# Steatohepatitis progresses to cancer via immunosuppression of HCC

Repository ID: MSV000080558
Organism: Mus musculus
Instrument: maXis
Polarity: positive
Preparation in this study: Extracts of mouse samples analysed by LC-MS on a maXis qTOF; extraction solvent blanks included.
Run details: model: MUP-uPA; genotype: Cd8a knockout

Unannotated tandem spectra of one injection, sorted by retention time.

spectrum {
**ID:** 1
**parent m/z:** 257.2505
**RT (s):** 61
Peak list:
257.249(100)
255.237(8)
248.238(8)
247.081(8)
243.141(13)
241.039(12)
239.162(10)
233.035(7)
230.231(10)
229.192(10)
219.215(9)
210.197(7)
191.181(9)
178.092(10)
178.035(11)
158.104(9)
148.045(9)
126.033(9)
117.086(8)
93.070(15)
89.058(9)
86.095(8)
}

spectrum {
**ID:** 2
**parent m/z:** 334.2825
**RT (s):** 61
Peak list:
334.281(45)
332.267(100)
325.248(13)
324.167(15)
319.133(14)
315.248(14)
269.183(14)
229.123(29)
215.192(12)
207.142(18)
197.130(16)
187.102(14)
180.141(34)
172.141(14)
167.094(57)
166.086(13)
120.082(49)
119.087(11)
102.058(29)
97.064(12)
86.095(18)
81.070(22)
}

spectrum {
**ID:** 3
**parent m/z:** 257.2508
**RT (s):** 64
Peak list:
257.248(100)
248.064(10)
242.150(25)
241.120(19)
239.152(15)
229.218(25)
222.051(13)
207.128(11)
198.100(12)
197.128(9)
184.068(11)
169.092(13)
166.086(16)
163.080(9)
143.119(10)
133.035(11)
129.094(17)
125.100(11)
120.082(9)
118.097(9)
89.063(26)
84.033(11)
}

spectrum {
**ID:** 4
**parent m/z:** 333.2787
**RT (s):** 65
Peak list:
333.281(88)
331.263(100)
331.203(5)
315.665(5)
314.305(6)
238.158(3)
229.127(4)
225.127(4)
217.115(3)
217.079(12)
215.139(4)
203.089(5)
201.128(7)
197.129(5)
185.133(4)
177.003(3)
167.092(7)
166.088(60)
166.055(3)
150.064(4)
144.070(3)
120.081(25)
}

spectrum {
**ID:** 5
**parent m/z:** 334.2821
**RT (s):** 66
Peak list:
334.281(77)
332.264(100)
317.174(18)
316.148(15)
301.122(15)
299.171(26)
281.157(15)
253.212(16)
241.080(16)
220.123(16)
211.129(17)
202.121(16)
202.086(18)
197.131(23)
189.165(23)
180.136(15)
170.101(24)
169.119(14)
167.093(65)
166.092(25)
166.051(15)
120.080(23)
}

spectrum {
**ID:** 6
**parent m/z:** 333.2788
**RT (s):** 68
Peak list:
333.280(100)
331.263(86)
316.259(2)
315.317(2)
315.162(2)
314.317(2)
313.278(2)
311.193(2)
310.061(3)
201.124(2)
199.145(3)
180.125(2)
167.094(9)
166.088(45)
157.137(2)
148.105(2)
130.052(4)
121.108(3)
120.082(17)
109.101(2)
97.099(3)
86.097(2)
}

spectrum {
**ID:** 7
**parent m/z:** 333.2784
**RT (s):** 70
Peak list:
333.278(100)
331.261(78)
315.247(3)
311.184(2)
287.238(2)
243.141(3)
239.242(2)
229.123(2)
217.087(4)
215.140(2)
205.116(3)
201.122(3)
197.134(2)
185.138(2)
180.141(2)
167.093(10)
166.089(41)
147.083(3)
137.145(2)
121.089(4)
120.081(21)
86.099(2)
}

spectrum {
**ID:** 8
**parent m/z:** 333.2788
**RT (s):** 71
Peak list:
333.277(100)
331.264(91)
331.172(5)
317.133(3)
287.238(3)
217.082(3)
215.145(3)
201.122(3)
201.094(3)
197.129(3)
185.133(4)
172.120(3)
167.091(12)
166.087(71)
149.063(3)
147.079(3)
137.019(2)
131.003(2)
121.105(3)
121.084(5)
120.081(29)
86.098(3)
}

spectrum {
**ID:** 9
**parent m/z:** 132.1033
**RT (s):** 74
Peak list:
132.105(53)
104.058(13)
103.054(31)
86.097(100)
84.961(5)
}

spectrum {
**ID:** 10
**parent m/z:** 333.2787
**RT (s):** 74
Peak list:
333.277(100)
331.265(70)
331.100(2)
315.167(2)
314.312(5)
287.233(2)
229.120(3)
221.163(2)
219.094(2)
217.085(5)
215.140(2)
189.092(3)
167.093(9)
166.088(66)
159.082(2)
149.059(3)
129.105(2)
121.084(5)
120.082(30)
86.094(3)
85.101(2)
83.083(2)
}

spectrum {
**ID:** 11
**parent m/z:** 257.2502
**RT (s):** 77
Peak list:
257.251(100)
247.228(13)
243.137(20)
242.148(27)
239.147(13)
239.056(11)
230.228(12)
225.115(10)
221.167(15)
197.129(12)
165.060(12)
162.031(12)
132.104(19)
127.057(11)
117.091(9)
113.036(12)
111.084(9)
89.058(11)
86.099(11)
85.105(11)
81.060(14)
75.046(15)
}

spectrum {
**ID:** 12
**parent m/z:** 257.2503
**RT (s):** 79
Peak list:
257.251(100)
248.228(8)
247.227(12)
243.138(23)
242.149(13)
239.156(10)
229.220(14)
225.129(9)
213.130(13)
199.074(8)
199.036(8)
171.112(8)
167.149(20)
143.119(8)
142.093(8)
135.116(8)
131.070(8)
97.067(8)
95.088(13)
87.047(8)
86.097(16)
84.085(8)
}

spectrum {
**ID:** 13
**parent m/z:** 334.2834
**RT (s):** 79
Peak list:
334.286(63)
332.271(100)
332.236(15)
326.278(15)
316.256(26)
316.035(17)
315.170(15)
314.182(15)
273.254(15)
249.026(18)
245.109(16)
230.156(15)
217.115(15)
202.121(17)
202.091(28)
189.089(15)
185.140(15)
167.093(20)
130.055(15)
120.082(30)
98.097(14)
95.081(40)
}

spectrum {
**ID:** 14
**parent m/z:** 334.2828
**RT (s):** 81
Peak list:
334.281(67)
332.268(100)
325.258(30)
316.255(44)
316.150(24)
315.171(38)
314.741(18)
292.106(21)
291.267(18)
215.136(26)
203.049(16)
199.069(16)
186.086(21)
178.040(16)
176.083(16)
167.089(27)
157.136(27)
138.089(16)
119.086(22)
115.048(18)
95.085(32)
86.094(37)
}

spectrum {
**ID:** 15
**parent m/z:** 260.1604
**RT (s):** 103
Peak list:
244.154(21)
244.110(19)
243.133(47)
242.151(22)
225.126(18)
215.141(38)
214.146(61)
198.136(14)
197.136(20)
196.135(22)
175.118(25)
171.116(41)
147.111(17)
143.120(25)
132.101(56)
130.085(19)
129.103(40)
129.069(19)
120.081(24)
86.096(100)
84.080(47)
84.044(32)
}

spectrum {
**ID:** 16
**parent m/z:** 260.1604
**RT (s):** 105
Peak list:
260.158(100)
243.137(26)
242.151(22)
234.149(19)
225.122(23)
215.141(21)
214.146(28)
200.122(18)
197.129(40)
189.129(35)
175.119(36)
154.087(29)
143.118(21)
136.075(21)
132.103(30)
129.103(35)
129.067(31)
120.082(50)
118.088(17)
86.096(71)
84.081(44)
84.045(37)
}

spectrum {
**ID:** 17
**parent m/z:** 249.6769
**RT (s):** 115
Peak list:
248.109(20)
240.159(5)
232.097(7)
232.059(6)
231.077(12)
228.182(6)
227.180(33)
213.128(6)
210.080(5)
200.185(16)
199.182(83)
186.080(4)
185.077(13)
175.146(5)
175.120(38)
158.099(8)
156.076(5)
129.099(5)
116.069(11)
110.072(5)
104.053(6)
86.096(100)
}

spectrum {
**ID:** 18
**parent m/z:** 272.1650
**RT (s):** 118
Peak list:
272.166(100)
264.165(14)
243.242(13)
235.125(11)
229.120(16)
218.127(15)
215.139(37)
209.133(18)
175.114(12)
161.088(11)
157.146(12)
155.084(22)
143.117(15)
141.060(11)
139.089(20)
129.104(15)
127.087(35)
120.082(15)
116.071(27)
86.099(20)
85.086(11)
84.081(14)
}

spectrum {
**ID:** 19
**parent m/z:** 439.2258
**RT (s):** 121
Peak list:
439.227(22)
437.244(8)
437.197(8)
396.149(8)
389.691(10)
354.671(23)
354.175(100)
354.132(7)
347.194(6)
328.194(8)
230.107(7)
229.125(9)
227.104(24)
221.107(7)
215.142(13)
213.126(15)
212.106(9)
181.140(7)
171.115(27)
143.120(18)
116.071(7)
110.072(12)
}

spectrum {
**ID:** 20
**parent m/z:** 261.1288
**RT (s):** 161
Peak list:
261.132(100)
256.928(11)
242.184(9)
231.780(9)
224.085(8)
215.122(11)
210.152(11)
200.112(8)
198.083(11)
175.124(11)
173.130(9)
172.085(8)
132.103(11)
130.087(8)
126.089(8)
120.083(10)
116.071(14)
104.055(9)
103.048(9)
102.036(20)
97.078(10)
86.097(9)
}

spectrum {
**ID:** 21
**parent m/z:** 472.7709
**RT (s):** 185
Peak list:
472.772(100)
470.304(15)
429.264(9)
428.266(43)
411.241(13)
408.742(10)
370.213(12)
352.204(14)
343.205(8)
342.211(16)
331.211(10)
243.140(12)
242.151(34)
231.172(13)
229.159(15)
215.143(22)
197.131(11)
169.133(14)
129.106(10)
120.083(12)
116.069(13)
86.097(39)
}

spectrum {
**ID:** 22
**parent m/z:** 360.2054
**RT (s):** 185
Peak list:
358.270(36)
358.236(19)
358.171(18)
343.212(14)
342.200(19)
277.138(14)
243.120(16)
230.164(25)
229.158(93)
229.110(17)
228.181(16)
227.179(97)
201.127(31)
199.183(72)
184.095(15)
183.117(18)
130.068(15)
120.080(35)
116.074(15)
104.052(29)
86.096(100)
84.079(14)
}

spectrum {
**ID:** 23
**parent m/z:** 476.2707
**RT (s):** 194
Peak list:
476.272(15)
474.301(8)
474.272(11)
474.246(11)
473.298(6)
473.262(6)
362.219(7)
263.142(8)
230.160(11)
229.155(43)
217.155(6)
215.143(15)
183.152(6)
177.133(6)
159.093(8)
156.082(6)
131.056(6)
130.051(100)
120.083(12)
110.079(6)
86.096(9)
84.045(18)
}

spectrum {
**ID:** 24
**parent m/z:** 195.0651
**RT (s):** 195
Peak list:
195.064(100)
192.139(7)
182.070(7)
150.086(7)
135.041(7)
129.009(7)
123.116(11)
109.026(5)
}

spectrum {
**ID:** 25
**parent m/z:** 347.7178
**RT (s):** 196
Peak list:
329.253(25)
302.167(19)
302.139(16)
284.169(17)
282.176(20)
270.157(19)
267.185(19)
255.118(17)
251.154(32)
233.141(19)
223.155(38)
217.059(22)
184.103(17)
178.130(25)
177.102(18)
155.070(21)
136.081(15)
133.088(39)
132.099(38)
110.071(21)
97.028(16)
86.097(100)
}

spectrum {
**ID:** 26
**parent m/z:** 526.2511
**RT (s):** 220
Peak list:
524.360(4)
523.198(4)
520.750(3)
425.519(3)
333.208(3)
280.233(3)
279.236(13)
245.129(6)
229.156(8)
217.135(13)
215.138(3)
213.123(3)
196.136(6)
185.078(3)
159.104(4)
152.056(4)
151.065(7)
150.060(100)
133.034(17)
120.083(5)
104.053(7)
86.094(4)
}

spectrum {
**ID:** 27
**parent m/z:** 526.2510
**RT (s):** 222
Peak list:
526.258(4)
524.359(6)
524.215(3)
523.399(4)
351.186(3)
279.236(12)
229.154(4)
216.066(3)
215.143(3)
213.124(3)
201.128(4)
180.104(5)
173.079(4)
152.059(5)
151.061(5)
150.060(100)
141.106(3)
133.032(17)
120.079(3)
115.089(3)
104.054(11)
86.097(5)
}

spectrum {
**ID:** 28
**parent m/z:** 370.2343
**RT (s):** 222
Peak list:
368.244(35)
368.209(30)
366.161(26)
360.124(24)
353.231(25)
351.213(40)
332.197(46)
315.195(33)
274.187(64)
270.217(26)
239.181(41)
215.137(48)
200.133(25)
193.128(28)
181.129(26)
169.104(35)
161.110(78)
159.114(27)
144.081(100)
141.104(24)
133.037(48)
125.098(24)
}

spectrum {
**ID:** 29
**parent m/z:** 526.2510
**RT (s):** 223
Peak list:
526.252(11)
524.371(7)
524.245(5)
523.375(5)
432.148(4)
431.143(4)
425.736(5)
279.240(9)
276.121(4)
265.185(4)
229.156(8)
223.152(4)
217.137(5)
213.125(7)
152.057(6)
150.060(100)
133.032(11)
129.102(5)
125.098(5)
120.082(4)
104.054(5)
86.096(9)
}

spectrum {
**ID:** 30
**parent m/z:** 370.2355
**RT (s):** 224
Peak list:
368.215(33)
354.177(35)
353.253(55)
341.186(34)
339.226(39)
330.787(35)
315.663(32)
274.198(68)
272.157(34)
257.181(33)
251.163(32)
215.139(91)
212.186(35)
211.152(33)
207.101(37)
203.112(34)
169.055(37)
161.111(38)
144.082(100)
136.079(36)
116.071(39)
101.044(33)
}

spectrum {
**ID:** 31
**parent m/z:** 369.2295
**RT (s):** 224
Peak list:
369.226(100)
367.218(36)
362.410(15)
354.246(14)
353.261(20)
339.244(13)
334.243(16)
330.269(13)
317.218(14)
290.233(16)
289.158(15)
263.144(13)
237.136(15)
215.140(30)
213.125(14)
181.095(17)
176.049(13)
174.133(14)
173.117(14)
144.081(28)
123.049(12)
97.011(12)
}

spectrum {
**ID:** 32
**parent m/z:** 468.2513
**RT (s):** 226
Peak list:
468.249(84)
466.295(17)
465.271(15)
457.716(17)
402.711(20)
387.981(14)
345.178(21)
344.173(100)
343.167(23)
295.226(75)
285.159(36)
277.218(63)
245.125(16)
183.117(16)
176.120(12)
171.107(15)
151.112(21)
136.076(15)
132.106(14)
119.088(16)
99.083(15)
86.095(17)
}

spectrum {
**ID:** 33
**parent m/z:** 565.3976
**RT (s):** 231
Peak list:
565.398(100)
563.347(2)
563.270(3)
562.813(2)
562.334(2)
562.250(2)
548.391(2)
485.305(2)
484.301(3)
383.217(2)
367.163(2)
337.259(2)
283.271(2)
235.107(2)
229.151(2)
229.118(3)
175.122(14)
159.119(2)
159.092(2)
158.094(2)
120.084(2)
86.097(2)
}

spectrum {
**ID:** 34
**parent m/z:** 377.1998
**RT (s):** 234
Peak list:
363.168(27)
296.235(18)
295.227(51)
278.222(18)
277.218(100)
277.128(30)
259.209(17)
259.124(21)
245.148(24)
227.127(13)
189.114(52)
180.150(11)
179.145(13)
173.084(14)
171.101(12)
168.144(13)
161.137(25)
155.071(11)
151.114(23)
125.099(13)
121.102(14)
99.081(34)
}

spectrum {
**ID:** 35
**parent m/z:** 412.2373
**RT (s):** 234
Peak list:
410.235(16)
395.201(11)
394.223(12)
333.203(17)
297.232(14)
295.229(57)
293.205(11)
280.239(13)
279.233(100)
278.231(12)
277.215(45)
232.096(10)
189.115(33)
171.101(26)
168.140(11)
166.062(10)
161.137(14)
151.115(16)
125.098(29)
109.105(9)
99.083(14)
86.100(11)
}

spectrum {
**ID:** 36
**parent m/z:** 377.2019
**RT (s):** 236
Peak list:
295.230(89)
278.222(29)
277.219(100)
277.129(19)
259.209(33)
245.140(22)
227.132(16)
209.117(15)
181.122(25)
179.145(29)
171.105(22)
163.112(29)
161.131(33)
155.072(16)
151.112(53)
148.124(15)
145.102(16)
135.117(28)
133.102(16)
107.088(19)
99.082(37)
81.070(14)
}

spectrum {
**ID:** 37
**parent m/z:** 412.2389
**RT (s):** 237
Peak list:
412.238(12)
395.236(9)
394.229(10)
393.202(12)
392.201(10)
359.193(11)
355.191(9)
298.176(9)
295.228(60)
280.239(16)
279.234(100)
277.219(71)
259.209(12)
189.114(9)
135.120(12)
125.101(10)
107.087(10)
105.071(13)
100.997(9)
83.084(9)
81.070(15)
79.054(12)
}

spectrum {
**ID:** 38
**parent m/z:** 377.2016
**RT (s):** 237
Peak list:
375.246(13)
375.181(18)
363.172(9)
358.175(13)
357.190(9)
296.231(15)
295.228(89)
278.222(10)
277.219(100)
277.179(9)
277.128(19)
259.208(10)
227.128(14)
209.115(21)
191.106(10)
181.126(8)
180.153(9)
179.147(43)
173.085(10)
161.134(21)
151.113(15)
99.080(21)
}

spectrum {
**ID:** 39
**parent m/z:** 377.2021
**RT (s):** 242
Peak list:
357.186(12)
296.237(11)
295.227(24)
279.235(12)
278.217(16)
277.220(86)
246.139(12)
245.141(100)
227.130(13)
209.116(11)
191.110(14)
189.115(49)
179.142(17)
171.106(26)
163.113(12)
161.134(22)
151.110(23)
139.113(11)
133.101(14)
121.102(11)
113.061(14)
99.081(16)
}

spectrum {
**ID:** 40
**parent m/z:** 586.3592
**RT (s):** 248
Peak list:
586.358(9)
467.246(2)
466.240(4)
465.225(1)
464.223(2)
345.177(1)
344.169(10)
343.167(100)
285.159(1)
284.153(1)
283.147(2)
269.131(2)
245.133(1)
229.155(5)
217.140(2)
213.126(3)
211.126(5)
210.116(1)
209.116(1)
164.074(3)
136.078(1)
120.083(2)
}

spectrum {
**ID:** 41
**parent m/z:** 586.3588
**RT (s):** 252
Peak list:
586.361(14)
584.358(3)
583.367(2)
486.307(2)
467.239(4)
466.233(7)
358.210(3)
344.171(9)
343.167(100)
278.151(2)
269.130(2)
266.307(2)
245.135(6)
229.158(6)
217.137(4)
215.139(3)
213.119(2)
211.123(3)
210.118(2)
189.087(2)
164.074(2)
120.082(4)
}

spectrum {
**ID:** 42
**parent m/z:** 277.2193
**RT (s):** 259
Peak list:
277.221(100)
273.098(13)
268.131(11)
259.168(13)
250.051(13)
248.171(10)
241.176(23)
209.166(16)
205.130(15)
189.114(10)
180.106(13)
179.162(19)
172.123(11)
156.080(15)
154.060(11)
143.092(17)
131.000(11)
105.068(10)
105.059(9)
104.051(23)
93.071(19)
84.079(10)
}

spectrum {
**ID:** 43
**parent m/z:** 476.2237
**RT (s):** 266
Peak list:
476.219(45)
474.268(10)
473.242(9)
458.253(9)
433.159(10)
421.226(7)
362.160(21)
361.158(79)
334.177(12)
312.243(9)
284.067(10)
251.125(9)
214.091(100)
213.127(28)
186.097(38)
151.110(9)
149.108(7)
149.062(7)
118.092(8)
118.038(9)
117.039(78)
116.068(13)
}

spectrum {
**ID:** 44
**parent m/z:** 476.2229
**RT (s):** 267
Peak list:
474.252(9)
474.196(7)
473.286(11)
451.159(16)
394.229(7)
369.198(10)
361.159(65)
311.218(10)
309.162(7)
277.189(7)
238.128(8)
220.114(8)
215.098(8)
214.093(81)
213.129(13)
186.092(13)
173.138(7)
162.093(7)
156.074(7)
119.032(7)
117.038(100)
116.069(9)
}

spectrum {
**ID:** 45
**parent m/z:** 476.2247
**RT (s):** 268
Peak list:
476.228(42)
474.285(18)
474.245(11)
474.207(12)
458.205(13)
451.174(20)
433.171(9)
361.217(16)
361.158(61)
351.192(14)
333.165(12)
295.216(9)
282.107(9)
279.140(18)
214.090(100)
214.053(9)
213.124(16)
186.098(18)
136.077(28)
120.083(12)
117.038(66)
116.072(21)
}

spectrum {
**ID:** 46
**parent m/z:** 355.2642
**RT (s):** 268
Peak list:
353.242(100)
341.261(23)
339.228(19)
335.216(20)
317.253(17)
306.138(19)
290.086(17)
277.251(18)
237.167(37)
231.176(21)
213.166(31)
207.107(23)
167.087(18)
153.125(20)
147.117(45)
145.099(26)
133.099(18)
131.089(36)
131.072(21)
109.068(17)
99.079(18)
98.064(17)
}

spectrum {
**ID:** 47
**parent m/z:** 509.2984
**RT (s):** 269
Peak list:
507.357(8)
507.322(5)
507.291(4)
506.349(4)
506.318(6)
506.248(6)
492.333(8)
472.315(4)
427.244(7)
412.255(8)
411.249(18)
409.233(7)
394.232(4)
367.158(4)
362.242(4)
353.251(4)
214.130(11)
213.126(100)
145.105(4)
130.086(4)
116.076(6)
102.054(5)
}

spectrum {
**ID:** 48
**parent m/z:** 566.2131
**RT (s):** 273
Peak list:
564.359(4)
552.335(3)
545.195(8)
544.199(24)
543.196(100)
527.191(5)
526.194(5)
525.183(21)
463.236(17)
453.261(3)
447.235(4)
446.233(17)
445.229(56)
429.238(3)
428.220(12)
427.217(34)
410.217(4)
409.210(15)
407.187(4)
371.261(4)
369.186(4)
354.209(3)
}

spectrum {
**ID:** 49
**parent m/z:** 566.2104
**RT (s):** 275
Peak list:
563.338(4)
547.191(3)
546.201(3)
545.201(11)
544.198(21)
543.194(100)
525.183(19)
475.214(3)
463.237(17)
451.235(4)
447.224(3)
446.234(10)
445.229(41)
428.224(12)
427.214(27)
409.211(7)
372.257(3)
371.264(5)
355.266(4)
353.260(3)
283.202(3)
147.116(4)
}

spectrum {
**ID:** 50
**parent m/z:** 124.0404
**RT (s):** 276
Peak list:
124.042(100)
106.028(3)
80.048(12)
78.033(5)
}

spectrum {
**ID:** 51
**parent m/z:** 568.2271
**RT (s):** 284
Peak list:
547.216(8)
546.211(22)
545.208(100)
529.203(6)
528.206(11)
527.199(48)
510.193(3)
509.192(11)
492.178(3)
491.182(4)
466.254(4)
465.250(8)
448.252(6)
447.244(17)
430.235(13)
429.233(32)
412.222(12)
411.225(45)
394.214(4)
393.213(20)
355.261(4)
341.181(3)
}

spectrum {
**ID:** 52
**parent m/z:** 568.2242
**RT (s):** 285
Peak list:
565.347(2)
548.209(2)
547.213(6)
546.216(22)
545.210(100)
529.205(4)
528.201(14)
527.198(46)
509.190(6)
491.178(6)
465.252(5)
448.239(2)
447.242(14)
431.244(2)
430.241(4)
429.233(22)
412.228(6)
411.223(32)
394.216(5)
393.211(11)
374.277(2)
355.268(5)
}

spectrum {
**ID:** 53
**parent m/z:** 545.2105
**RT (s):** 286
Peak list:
545.207(82)
543.172(20)
528.211(19)
528.168(13)
527.207(44)
507.501(15)
468.382(14)
465.251(15)
447.245(16)
430.306(15)
430.239(23)
429.295(37)
429.235(27)
412.229(13)
411.222(100)
409.182(19)
401.212(14)
373.273(20)
373.216(18)
327.242(15)
246.158(15)
199.152(14)
}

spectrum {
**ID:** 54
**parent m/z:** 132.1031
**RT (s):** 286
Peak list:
132.104(100)
87.099(12)
86.096(57)
}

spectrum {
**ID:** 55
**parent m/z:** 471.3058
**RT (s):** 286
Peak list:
471.309(100)
469.329(3)
469.252(6)
468.319(4)
415.249(4)
372.226(4)
371.220(15)
366.226(3)
355.267(11)
331.190(9)
324.215(4)
294.118(3)
277.150(3)
202.111(13)
195.110(4)
162.079(3)
145.100(3)
145.009(4)
142.122(4)
136.072(3)
133.102(4)
84.046(3)
}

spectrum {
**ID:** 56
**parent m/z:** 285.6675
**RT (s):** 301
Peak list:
272.160(35)
263.156(32)
260.154(51)
257.250(36)
257.107(12)
251.144(100)
251.101(20)
245.144(16)
242.137(79)
239.183(13)
233.134(35)
225.126(18)
225.079(12)
224.127(86)
215.123(89)
206.119(45)
200.112(12)
193.095(16)
177.091(18)
145.094(16)
143.088(13)
81.069(13)
}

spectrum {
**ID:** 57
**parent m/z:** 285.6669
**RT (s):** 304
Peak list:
274.157(13)
272.164(43)
260.151(64)
257.247(17)
254.159(12)
251.142(31)
243.097(12)
242.137(36)
233.133(80)
226.123(14)
224.127(100)
215.124(91)
206.120(25)
191.102(17)
187.111(13)
183.116(17)
178.084(21)
175.032(17)
173.137(20)
161.095(13)
145.106(15)
137.056(12)
}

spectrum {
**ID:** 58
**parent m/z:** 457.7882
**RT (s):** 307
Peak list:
456.246(100)
455.288(23)
455.250(13)
441.298(14)
437.291(13)
427.751(14)
427.246(16)
421.262(19)
420.225(20)
410.237(24)
409.243(17)
408.245(19)
400.188(17)
363.228(23)
362.232(68)
277.224(14)
185.135(13)
175.089(16)
163.081(20)
146.030(43)
133.106(16)
95.087(13)
}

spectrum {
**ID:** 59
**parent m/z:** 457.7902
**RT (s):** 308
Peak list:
456.244(100)
455.231(18)
446.795(15)
445.214(19)
409.190(19)
408.230(21)
403.221(16)
391.281(19)
373.276(27)
363.236(32)
362.231(75)
277.220(24)
269.145(19)
255.165(16)
195.087(16)
184.097(14)
181.123(20)
161.138(17)
149.105(19)
148.116(19)
146.027(26)
119.085(21)
}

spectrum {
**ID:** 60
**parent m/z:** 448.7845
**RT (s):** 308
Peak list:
447.243(53)
446.268(25)
446.233(17)
437.273(31)
429.229(23)
428.275(21)
419.270(20)
411.225(19)
410.269(23)
401.253(19)
392.248(17)
389.263(19)
373.279(76)
356.275(19)
355.265(100)
353.239(16)
337.259(19)
307.214(18)
260.218(14)
175.145(15)
159.115(19)
84.081(21)
}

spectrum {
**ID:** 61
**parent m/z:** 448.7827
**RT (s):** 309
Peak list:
447.243(96)
446.291(51)
436.768(27)
436.264(40)
432.297(32)
430.235(40)
429.231(61)
413.238(39)
411.213(30)
410.261(50)
409.255(71)
409.209(31)
391.287(48)
373.278(69)
355.263(100)
353.253(30)
337.255(29)
159.117(31)
147.116(47)
145.102(51)
143.108(33)
137.048(30)
}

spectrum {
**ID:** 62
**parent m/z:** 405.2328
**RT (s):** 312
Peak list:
389.268(51)
371.261(80)
354.255(19)
353.247(100)
343.270(17)
335.237(17)
323.255(34)
307.239(20)
295.228(41)
277.218(77)
243.135(17)
223.156(13)
213.167(14)
211.150(12)
203.150(13)
185.133(35)
179.145(15)
171.121(24)
159.119(18)
151.116(14)
145.100(19)
121.063(18)
}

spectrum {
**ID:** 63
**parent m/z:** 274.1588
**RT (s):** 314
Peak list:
272.296(33)
272.163(30)
263.154(37)
262.150(45)
255.160(48)
233.130(29)
232.121(21)
227.132(66)
225.129(23)
224.128(100)
215.126(21)
214.112(23)
209.119(23)
197.118(32)
196.094(21)
191.105(43)
183.102(21)
159.126(21)
149.135(67)
111.048(34)
85.064(34)
84.082(22)
}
